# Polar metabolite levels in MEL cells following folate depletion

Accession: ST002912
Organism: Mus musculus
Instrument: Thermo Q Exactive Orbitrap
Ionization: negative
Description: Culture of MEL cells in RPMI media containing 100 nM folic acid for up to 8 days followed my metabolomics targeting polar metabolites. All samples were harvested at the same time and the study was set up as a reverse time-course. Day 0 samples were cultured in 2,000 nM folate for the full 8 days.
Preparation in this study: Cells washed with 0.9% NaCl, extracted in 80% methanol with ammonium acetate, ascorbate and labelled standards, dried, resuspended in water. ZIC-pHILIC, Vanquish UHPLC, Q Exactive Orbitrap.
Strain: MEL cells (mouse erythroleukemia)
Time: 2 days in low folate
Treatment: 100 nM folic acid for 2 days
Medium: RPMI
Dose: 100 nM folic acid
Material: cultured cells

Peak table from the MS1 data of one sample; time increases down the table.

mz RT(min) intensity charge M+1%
205.053 9.16 1.3e5 - -
313.005 9.16 1.2e5 - -
368.039 9.16 1.2e5 - -
281.016 9.16 1.1e5 - -
393.085 9.16 1.0e5 - -
282.066 9.16 9.5e4 - -
426.071 9.16 8.9e4 - -
94.993 9.16 8.2e4 - -
156.944 9.16 8.1e4 - -
372.972 9.16 7.0e4 - -
217.017 9.16 7.0e4 - -
204.016 9.16 6.5e4 - -
154.948 9.16 5.8e4 - -
118.023 9.16 5.6e4 - -
503.127 9.16 4.6e4 - -
409.045 9.19 5.1e5 - -
172.959 9.19 3.9e5 - -
90.972 9.19 3.9e5 - -
149.046 9.19 2.5e5 - -
406.045 9.19 2.0e5 - -
95.014 9.19 1.8e5 - -
114.028 9.19 1.5e5 - -
220.029 9.19 1.5e5 - -
408.048 9.19 1.4e5 - -
379.017 9.19 1.4e5 - -
125.025 9.19 1.1e5 - -
253.218 9.19 9.5e4 - -
74.025 9.19 7.7e4 - -
405.049 9.19 5.6e4 - -
504.068 9.21 3.8e4 - -
698.084 9.23 5.1e5 1 27
73.570 9.23 4.5e5 - -
95.980 9.23 4.3e5 - -
76.970 9.23 4.0e5 - -
73.569 9.23 3.5e5 - -
298.037 9.23 3.5e5 - -
325.126 9.23 3.3e5 - -
684.089 9.23 3.2e5 - -
390.050 9.23 3.2e5 - -
842.174 9.23 3.1e5 - -
854.137 9.23 2.6e5 - -
576.033 9.23 2.4e5 - -
180.060 9.23 2.3e5 - -
125.900 9.23 2.2e5 - -
392.066 9.23 2.0e5 - -
256.237 9.23 1.7e5 - -
113.992 9.23 8.7e4 - -
138.020 9.23 8.1e4 - -
203.021 9.23 7.8e4 - -
167.044 9.27 6.0e5 - -
193.024 9.27 3.5e5 - -
233.031 9.27 2.1e5 - -
501.218 9.35 4.0e5 - -
515.234 9.44 4.3e4 1 29
517.143 9.48 3.9e4 1 22
506.054 9.63 5.5e4 - -
242.080 9.84 4.6e5 - -
512.180 9.89 3.8e4 - -
514.113 9.89 3.8e4 - -
123.902 9.91 5.8e5 - -
331.047 9.91 4.2e5 - -
351.095 9.91 2.7e5 - -
507.079 9.91 2.0e5 1 6
112.988 9.95 4.8e5 - -
202.004 9.95 4.5e5 - -
130.088 9.95 4.3e5 - -
98.967 9.95 3.5e5 - -
184.002 9.95 3.2e5 - -
558.067 9.99 5.7e5 - -
175.008 9.99 4.8e5 - -
76.970 9.99 4.8e5 - -
161.010 9.99 4.4e5 - -
190.036 9.99 4.1e5 - -
265.021 9.99 2.1e5 - -
389.015 9.99 1.7e5 - -
227.202 9.99 1.6e5 - -
349.028 10.03 4.5e5 - -
315.097 10.03 4.0e5 - -
491.129 10.03 3.5e5 - -
174.999 10.03 3.1e5 - -
437.022 10.03 2.6e5 - -
98.025 10.03 2.6e5 - -
510.159 10.03 1.1e5 1 8
308.063 10.06 6.1e5 - -
119.035 10.06 2.9e5 - -
278.003 10.06 2.5e5 - -
228.997 10.06 2.1e5 - -
290.035 10.06 2.1e5 - -
405.046 10.10 5.4e5 - -
300.050 10.10 5.4e5 - -
171.007 10.10 5.0e5 - -
125.900 10.10 3.1e5 - -
114.020 10.10 2.8e5 - -
290.969 10.10 2.2e5 - -
72.993 10.10 2.1e5 - -
696.159 10.10 8.4e4 - -
517.142 10.10 8.3e4 1 12
78.959 10.14 4.3e5 - -
392.053 10.14 4.1e5 - -
349.043 10.14 3.1e5 - -
341.110 10.14 2.0e5 - -
175.002 10.14 2.0e5 - -
247.049 10.14 1.6e5 - -
294.030 10.14 1.4e5 - -
466.004 10.14 1.4e5 - -
644.143 10.14 1.3e5 - -
101.061 10.14 9.9e4 - -
501.218 10.14 9.4e4 - -
179.057 10.14 8.6e4 - -
154.063 10.14 6.5e4 - -
369.058 10.18 5.6e5 - -
168.025 10.18 2.7e5 - -
96.978 10.18 2.6e5 - -
663.136 10.18 2.3e5 - -
535.071 10.18 2.3e5 - -
529.084 10.18 1.3e5 - -
512.081 10.18 4.2e4 - -
675.124 10.21 4.4e5 - -
489.078 10.21 2.5e5 - -
166.055 10.21 2.4e5 - -
520.123 10.21 2.4e5 - -
112.041 10.21 7.6e4 - -
230.023 10.21 7.6e4 - -
323.030 10.25 4.5e5 - -
944.146 10.25 2.0e5 - -
273.039 10.25 1.1e5 - -
199.171 10.25 1.0e5 - -
494.049 10.25 9.3e4 - -
289.021 10.25 9.0e4 - -
319.049 10.25 5.9e4 - -
506.093 10.25 5.1e4 - -
243.099 10.29 3.3e5 - -
322.045 10.29 2.1e5 - -
111.020 10.29 1.5e5 - -
804.094 10.29 1.4e5 - -
201.017 10.29 1.2e5 - -
470.083 10.29 1.1e5 - -
94.993 10.29 1.1e5 - -
507.055 10.29 1.0e5 - -
102.020 10.29 8.9e4 - -
368.031 10.29 8.5e4 - -
245.034 10.29 8.2e4 - -
152.036 10.29 8.1e4 - -
191.998 10.29 7.2e4 - -
336.328 10.29 7.0e4 - -
628.060 10.33 5.6e5 1 18
218.031 10.33 4.5e5 - -
306.068 10.33 3.0e5 - -
331.049 10.33 2.6e5 - -
73.030 10.33 2.4e5 - -
121.041 10.33 2.2e5 - -
175.087 10.33 1.8e5 - -
120.030 10.33 1.8e5 - -
203.068 10.33 1.6e5 - -
280.105 10.33 1.3e5 - -
234.026 10.33 1.3e5 - -
290.089 10.33 1.2e5 - -
441.181 10.33 1.1e5 - -
208.019 10.33 9.3e4 - -
202.073 10.33 8.8e4 - -
122.025 10.33 8.4e4 - -
394.065 10.33 7.9e4 - -
246.018 10.33 7.3e4 - -
379.030 10.37 5.4e5 - -
110.025 10.37 3.6e5 - -
377.014 10.37 2.7e5 - -
127.999 10.37 2.5e5 - -
410.565 10.37 2.4e5 - -
164.057 10.37 2.4e5 - -
246.969 10.37 2.2e5 - -
423.002 10.37 1.2e5 - -
644.027 10.37 1.2e5 - -
710.055 10.37 9.6e4 - -
353.010 10.37 8.1e4 - -
143.072 10.37 7.7e4 - -
274.105 10.37 5.9e4 - -
166.044 10.37 4.9e4 - -
382.552 10.40 3.2e5 - -
363.099 10.40 2.6e5 - -
432.560 10.40 2.0e5 2 31
144.976 10.40 2.0e5 - -
254.698 10.40 1.8e5 - -
219.176 10.40 1.6e5 - -
280.021 10.40 1.3e5 - -
132.868 10.40 1.1e5 - -
90.028 10.40 8.7e4 - -
242.079 10.40 8.7e4 - -
173.958 10.40 8.5e4 - -
294.180 10.40 8.4e4 - -
476.077 10.40 6.5e4 - -
390.050 10.40 4.6e4 - -
489.995 10.44 1.9e5 - -
171.042 10.44 1.8e5 - -
471.027 10.44 1.8e5 - -
130.999 10.44 1.8e5 - -
866.132 10.44 1.7e5 - -
256.237 10.44 1.5e5 - -
305.053 10.44 1.3e5 - -
260.089 10.44 1.3e5 - -
175.038 10.44 9.7e4 - -
367.077 10.44 9.3e4 - -
171.103 10.44 9.2e4 - -
491.095 10.44 8.5e4 - -
443.143 10.44 8.5e4 - -
253.218 10.44 8.2e4 - -
171.067 10.44 7.8e4 - -
109.041 10.44 6.6e4 - -
605.196 10.44 6.6e4 - -
453.016 10.44 6.5e4 - -
219.035 10.44 5.1e4 - -
353.038 10.44 4.5e4 - -
428.059 10.44 4.0e4 - -
229.084 10.48 4.0e5 - -
295.071 10.48 2.0e5 - -
149.035 10.48 1.6e5 - -
387.069 10.48 1.6e5 - -
367.029 10.48 1.3e5 - -
390.983 10.48 1.1e5 - -
389.035 10.48 1.0e5 - -
172.026 10.48 9.9e4 - -
511.964 10.48 9.4e4 1 32
370.061 10.48 8.8e4 - -
208.047 10.48 8.6e4 - -
160.950 10.48 8.2e4 - -
409.010 10.48 8.0e4 - -
160.026 10.48 5.8e4 - -
356.977 10.48 5.7e4 - -
156.067 10.48 5.5e4 - -
137.025 10.48 5.4e4 - -
297.154 10.48 4.9e4 - -
294.994 10.52 2.4e5 - -
173.017 10.52 1.9e5 - -
369.023 10.52 1.0e5 - -
166.023 10.52 9.1e4 - -
122.968 10.52 8.5e4 - -
172.971 10.52 7.2e4 - -
154.015 10.52 6.5e4 - -
327.035 10.52 5.5e4 - -
407.045 10.52 5.5e4 - -
159.067 10.52 5.3e4 - -
326.189 10.52 3.7e4 - -
321.048 10.56 5.8e5 - -
239.017 10.56 5.5e5 - -
152.981 10.56 4.8e5 - -
247.031 10.56 4.3e5 - -
166.055 10.56 2.9e5 - -
142.999 10.56 2.2e5 - -
213.002 10.56 1.4e5 - -
198.955 10.56 1.3e5 - -
233.079 10.56 1.3e5 - -
372.972 10.56 1.1e5 - -
114.937 10.56 9.3e4 - -
423.041 10.56 9.3e4 - -
115.077 10.56 8.9e4 - -
156.944 10.56 8.4e4 - -
343.030 10.56 8.3e4 - -
539.068 10.56 7.7e4 - -
293.014 10.56 7.1e4 - -
192.974 10.56 4.5e4 - -
361.040 10.56 3.8e4 - -
181.046 10.56 3.7e4 - -
138.988 10.56 3.2e4 - -
75.009 10.60 2.9e5 - -
83.014 10.60 2.9e5 - -
96.978 10.60 2.7e5 - -
140.012 10.60 2.6e5 - -
407.099 10.60 2.5e5 - -
116.960 10.60 2.1e5 - -
313.005 10.60 1.6e5 - -
337.043 10.60 1.4e5 - -
191.027 10.60 1.3e5 - -
166.997 10.60 1.2e5 - -
232.925 10.60 1.2e5 - -
246.978 10.60 1.0e5 - -
405.030 10.60 9.1e4 - -
380.049 10.60 9.1e4 - -
217.017 10.60 8.8e4 - -
154.948 10.60 6.8e4 - -
107.934 10.60 6.0e4 - -
425.004 10.60 5.4e4 - -
188.021 10.60 5.3e4 - -
190.950 10.60 5.2e4 - -
103.040 10.60 5.1e4 - -
190.933 10.60 4.9e4 - -
137.941 10.60 4.4e4 - -
341.074 10.60 4.3e4 - -
487.022 10.60 4.3e4 - -
170.083 10.60 3.9e4 - -
419.069 10.63 3.1e5 - -
184.048 10.63 7.4e4 - -
168.013 10.63 6.0e4 - -
439.051 10.63 5.4e4 - -
381.033 10.63 4.7e4 - -
408.048 10.67 5.5e5 - -
390.038 10.67 4.8e5 - -
312.061 10.67 4.3e5 - -
163.025 10.67 2.9e5 - -
201.052 10.67 2.4e5 - -
135.971 10.67 2.2e5 - -
421.041 10.67 1.4e5 - -
310.980 10.67 1.1e5 - -
167.998 10.67 9.6e4 - -
294.985 10.67 9.3e4 - -
440.073 10.67 7.7e4 - -
335.027 10.67 6.4e4 - -
405.046 10.67 5.3e4 - -
469.062 10.67 4.6e4 - -
118.051 10.67 4.4e4 - -
219.063 10.71 2.1e5 - -
125.901 10.71 2.1e5 - -
502.953 10.71 2.0e5 1 15
426.058 10.71 1.8e5 - -
322.045 10.71 1.5e5 - -
451.051 10.71 1.3e5 - -
129.092 10.71 7.4e4 - -
482.083 10.71 7.0e4 - -
336.063 10.71 6.4e4 - -
127.040 10.71 6.1e4 - -
137.036 10.71 5.4e4 - -
214.833 10.71 5.3e4 - -
158.945 10.71 4.7e4 - -
154.088 10.71 4.0e4 - -
212.835 10.71 3.9e4 - -
103.004 10.75 4.4e5 - -
326.990 10.75 3.4e5 - -
406.033 10.75 2.6e5 - -
424.043 10.75 2.0e5 - -
136.963 10.75 2.0e5 - -
250.973 10.75 1.7e5 - -
330.954 10.75 1.4e5 - -
510.861 10.75 9.0e4 - -
435.056 10.75 8.7e4 - -
296.983 10.75 7.6e4 - -
210.018 10.75 7.6e4 - -
445.019 10.75 7.6e4 - -
124.041 10.75 7.4e4 - -
266.089 10.75 7.4e4 - -
205.000 10.75 7.1e4 - -
384.083 10.75 6.8e4 - -
406.045 10.75 6.7e4 - -
170.998 10.75 5.5e4 - -
269.249 10.75 5.1e4 - -
187.098 10.75 4.5e4 - -
412.884 10.79 5.1e5 - -
118.952 10.79 4.9e5 - -
254.914 10.79 4.2e5 - -
273.002 10.79 4.1e5 - -
423.024 10.79 3.3e5 - -
512.824 10.79 3.3e5 - -
334.881 10.79 2.8e5 - -
98.974 10.79 2.6e5 - -
314.994 10.79 2.3e5 - -
198.918 10.79 2.0e5 - -
414.848 10.79 1.9e5 - -
401.017 10.79 1.7e5 - -
135.946 10.79 1.6e5 - -
196.951 10.79 1.6e5 - -
280.036 10.79 1.4e5 - -
370.980 10.79 1.3e5 - -
378.983 10.79 1.2e5 - -
379.030 10.79 1.1e5 - -
232.894 10.79 1.1e5 - -
252.925 10.79 9.7e4 - -
270.987 10.79 9.6e4 - -
265.149 10.79 9.4e4 - -
96.945 10.79 8.2e4 - -
232.903 10.79 7.3e4 - -
574.938 10.79 7.0e4 - -
185.010 10.79 7.0e4 - -
96.996 10.79 6.1e4 - -
501.218 10.79 4.7e4 - -
71.014 10.83 6.0e5 - -
332.032 10.83 4.1e5 - -
266.968 10.83 2.7e5 - -
254.698 10.83 2.2e5 - -
116.072 10.83 1.7e5 - -
180.952 10.83 1.6e5 - -
319.038 10.83 1.6e5 - -
382.552 10.83 1.5e5 - -
312.979 10.83 1.4e5 - -
261.027 10.83 1.3e5 - -
261.039 10.83 1.2e5 - -
532.842 10.83 1.1e5 - -
246.074 10.83 1.1e5 - -
96.960 10.83 1.1e5 - -
422.028 10.83 1.0e5 - -
852.117 10.83 9.4e4 - -
476.960 10.83 8.8e4 - -
338.990 10.83 8.6e4 - -
629.139 10.83 8.5e4 - -
177.005 10.83 7.6e4 - -
156.949 10.83 7.4e4 - -
96.938 10.83 6.2e4 - -
105.020 10.86 5.0e5 - -
230.992 10.86 4.2e5 - -
348.027 10.86 4.0e5 - -
133.065 10.86 4.0e5 - -
238.978 10.86 3.4e5 - -
350.043 10.86 3.1e5 - -
403.557 10.86 2.4e5 2 78
